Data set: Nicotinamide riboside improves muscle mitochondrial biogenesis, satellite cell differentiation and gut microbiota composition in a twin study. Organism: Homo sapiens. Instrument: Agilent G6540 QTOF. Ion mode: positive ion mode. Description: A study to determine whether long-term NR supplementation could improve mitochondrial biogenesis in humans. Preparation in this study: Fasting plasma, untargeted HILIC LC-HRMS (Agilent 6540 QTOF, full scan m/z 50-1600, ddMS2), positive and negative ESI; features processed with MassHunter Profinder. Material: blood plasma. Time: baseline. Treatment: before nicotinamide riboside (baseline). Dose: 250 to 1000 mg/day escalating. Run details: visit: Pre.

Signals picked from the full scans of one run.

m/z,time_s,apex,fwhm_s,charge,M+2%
336.313,184,9.3e2,21,-,-
628.500,184,7.4e2,24,-,-
213.143,184,4.6e2,3,-,-
153.138,184,4.6e2,14,-,-
195.186,184,4.4e2,13,-,-
659.510,184,4.4e2,14,-,-
174.126,184,4.0e2,13,-,-
325.202,184,4.0e2,4,-,-
114.056,185,9.2e2,11,-,-
365.342,185,7.1e2,3,-,-
193.142,185,6.4e2,7,-,-
885.543,185,5.2e2,4,-,-
385.350,185,5.0e2,10,-,-
702.535,185,5.0e2,10,-,-
195.147,186,6.4e2,9,-,-
257.223,186,6.1e2,15,-,-
251.183,186,4.5e2,4,-,-
169.132,186,3.9e2,10,-,-
603.534,186,8.0e2,5,1,-
428.384,186,6.7e2,18,-,-
601.515,186,4.6e2,6,-,-
250.178,186,4.5e2,5,-,-
214.181,186,4.3e2,12,-,-
143.118,187,9.5e2,19,-,-
659.517,187,5.4e2,7,-,-
422.345,187,5.3e2,17,-,-
229.197,187,5.3e2,15,-,-
213.196,187,4.7e2,14,-,-
206.190,187,4.5e2,15,-,-
309.301,187,4.1e2,6,-,-
127.934,187,4.1e2,4,-,-
483.408,187,1.4e3,103,-,-
513.418,187,1.2e3,11,-,-
125.937,187,1.1e3,4,-,-
312.326,187,8.6e2,16,-,-
364.308,187,6.3e2,21,-,-
398.374,187,4.0e2,6,-,-
86.908,188,1.5e3,4,-,-
378.322,188,5.2e2,14,-,-
208.131,188,4.1e2,7,-,-
227.174,189,1.4e3,30,-,-
239.146,189,5.3e2,8,-,-
199.130,189,1.0e3,21,-,-
251.154,189,5.8e2,7,-,-
237.232,189,5.4e2,12,-,-
538.538,189,5.1e2,6,-,-
585.478,189,4.7e2,7,-,-
172.098,189,3.9e2,5,-,-
156.113,190,6.8e2,16,-,-
283.175,190,4.4e2,11,-,-
601.473,190,4.1e2,3,-,-
198.159,190,4.1e2,7,-,-
322.286,191,5.8e2,14,-,-
484.406,191,5.4e2,8,-,-
410.348,191,4.4e2,13,-,-
629.502,191,4.4e2,16,-,-
708.493,191,4.3e2,10,-,-
227.209,191,4.2e2,4,-,-
453.345,191,4.0e2,9,-,-
242.220,191,3.9e2,4,-,-
226.104,191,6.8e2,6,-,-
257.223,191,5.8e2,5,-,-
243.208,191,5.7e2,10,-,-
60.080,192,5.2e2,7,-,-
454.374,192,4.6e2,9,-,-
312.155,192,5.4e2,4,-,-
679.506,192,4.2e2,7,-,-
577.514,192,4.1e2,4,-,-
144.102,193,1.8e3,4,-,-
289.294,193,4.1e2,15,-,-
381.339,194,7.0e2,17,-,-
239.150,194,9.9e2,10,-,-
319.282,194,5.0e2,9,-,-
210.161,194,4.9e2,7,-,-
702.537,194,4.8e2,9,-,-
363.308,194,4.2e2,9,-,-
111.091,194,4.2e2,23,-,-
281.090,195,6.4e2,7,-,-
391.342,195,6.1e2,10,-,-
347.317,195,4.6e2,3,-,-
365.349,195,4.6e2,5,-,-
230.186,195,5.1e2,3,-,-
423.304,195,4.8e2,4,-,-
131.163,195,4.1e2,4,-,-
190.912,196,1.5e3,2,-,-
358.832,196,1.5e3,2,-,-
701.408,196,1.1e3,3,-,-
422.302,196,9.7e2,10,-,-
610.715,196,9.6e2,2,-,-
274.873,196,7.8e2,3,-,-
265.130,196,4.9e2,3,-,-
181.170,196,4.8e2,15,-,-
603.524,196,4.0e2,8,-,-
526.755,197,1.0e3,3,-,-
376.295,197,7.4e2,4,-,-
466.293,197,6.9e2,8,-,-
442.793,197,6.5e2,4,-,-
234.221,197,5.0e2,27,-,-
1030.521,197,4.7e2,2,-,-
200.126,197,3.8e2,3,-,-
